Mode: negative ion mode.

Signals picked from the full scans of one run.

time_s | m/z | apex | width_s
1022 | 998.560 | 4.2e1 | 5
1022 | 981.576 | 5.1e2 | 6
1023 | 465.330 | 2.0e3 | 3
1023 | 115.916 | 4.6e2 | 171
1023 | 935.571 | 1.2e2 | 7
1023 | 971.547 | 9.4e1 | 5
1023 | 101.932 | 5.6e1 | 31
1023 | 998.577 | 4.6e1 | 7
1024 | 100.931 | 2.6e2 | 164
1024 | 909.520 | 1.0e2 | 7
1024 | 144.923 | 6.4e1 | 18
1025 | 479.316 | 2.6e2 | 3
1025 | 869.490 | 8.2e1 | 8
1025 | 875.465 | 5.5e1 | 3
1025 | 113.927 | 4.9e1 | 17
1025 | 218.824 | 4.4e1 | 7
1025 | 829.448 | 4.3e1 | 6
1026 | 697.517 | 6.5e1 | 8
1026 | 699.495 | 4.5e1 | 5
1026 | 829.465 | 3.9e1 | 7
1026 | 870.482 | 3.8e1 | 7
1028 | 135.895 | 4.4e1 | 11
1029 | 481.331 | 3.5e2 | 6
1029 | 200.856 | 1.2e2 | 11
1029 | 199.851 | 8.2e1 | 22
1031 | 451.354 | 6.4e2 | 3
1034 | 200.857 | 1.1e2 | 20
1034 | 527.444 | 3.8e1 | 4
1034 | 466.350 | 4.4e1 | 4
1036 | 479.346 | 1.4e2 | 3
1036 | 669.522 | 2.4e2 | 6
1036 | 452.349 | 3.9e1 | 5
1037 | 805.621 | 9.9e1 | 47
1037 | 699.493 | 5.0e1 | 7
1037 | 234.821 | 6.1e1 | 12
1039 | 681.520 | 3.8e1 | 4
1040 | 135.896 | 4.9e1 | 23
1041 | 405.267 | 1.5e2 | 26
1041 | 144.923 | 5.4e1 | 6
1041 | 113.927 | 5.0e1 | 33
1043 | 698.523 | 3.8e1 | 5
1044 | 806.619 | 7.1e1 | 25
1044 | 697.505 | 6.7e1 | 5
1046 | 793.505 | 2.6e2 | 4
1046 | 234.819 | 6.2e1 | 13
1047 | 467.318 | 7.9e1 | 6
1049 | 809.502 | 2.1e2 | 3
1049 | 667.403 | 7.7e1 | 3
1049 | 819.521 | 1.9e3 | 3
1049 | 747.466 | 3.8e2 | 3
1049 | 707.434 | 3.0e2 | 4
1049 | 713.411 | 2.2e2 | 3
1049 | 773.516 | 9.9e1 | 4
1049 | 117.924 | 5.9e1 | 22
1049 | 668.416 | 5.7e1 | 2
1049 | 836.518 | 4.9e1 | 3
1050 | 641.350 | 5.1e1 | 3
1052 | 136.892 | 1.1e2 | 48
1053 | 134.893 | 2.5e2 | 48
1053 | 199.851 | 6.9e1 | 12
1053 | 451.336 | 5.1e1 | 5
1054 | 101.933 | 5.8e1 | 16
1055 | 670.500 | 6.6e1 | 7
1056 | 670.489 | 7.3e1 | 4
1056 | 125.902 | 7.7e1 | 6
1056 | 214.835 | 6.4e1 | 4
1056 | 223.803 | 6.2e1 | 5
1057 | 123.904 | 6.9e1 | 7
1057 | 114.935 | 6.8e1 | 4
1057 | 132.869 | 6.6e1 | 10
1057 | 212.838 | 4.5e1 | 5
1057 | 485.281 | 4.2e1 | 9
1058 | 405.267 | 1.9e2 | 19
1058 | 134.864 | 5.7e1 | 3
1059 | 114.938 | 4.4e1 | 5
1062 | 697.481 | 3.1e2 | 5
1062 | 465.338 | 5.9e1 | 5
1062 | 806.628 | 5.5e1 | 8
1062 | 719.472 | 5.2e1 | 5
1064 | 199.851 | 5.4e1 | 5
1065 | 132.871 | 4.4e1 | 7
1069 | 192.889 | 6.8e2 | 2
1069 | 146.902 | 4.0e2 | 2
1069 | 170.833 | 3.7e2 | 6
1069 | 352.845 | 2.9e2 | 2
1069 | 465.782 | 1.2e2 | 4
1069 | 157.931 | 1.1e2 | 4
1070 | 182.860 | 6.0e2 | 2
1070 | 180.862 | 5.1e2 | 2
1070 | 104.910 | 3.1e2 | 3
1070 | 689.603 | 1.3e2 | 3
1070 | 262.858 | 7.1e1 | 3
1070 | 835.503 | 7.1e1 | 3
1070 | 172.830 | 5.7e2 | 3
1070 | 174.829 | 3.2e2 | 3
1070 | 324.762 | 1.4e2 | 3
1070 | 176.829 | 8.1e1 | 4
1071 | 138.870 | 2.3e2 | 3
1071 | 207.833 | 5.6e1 | 9
1072 | 116.927 | 1.7e2 | 7
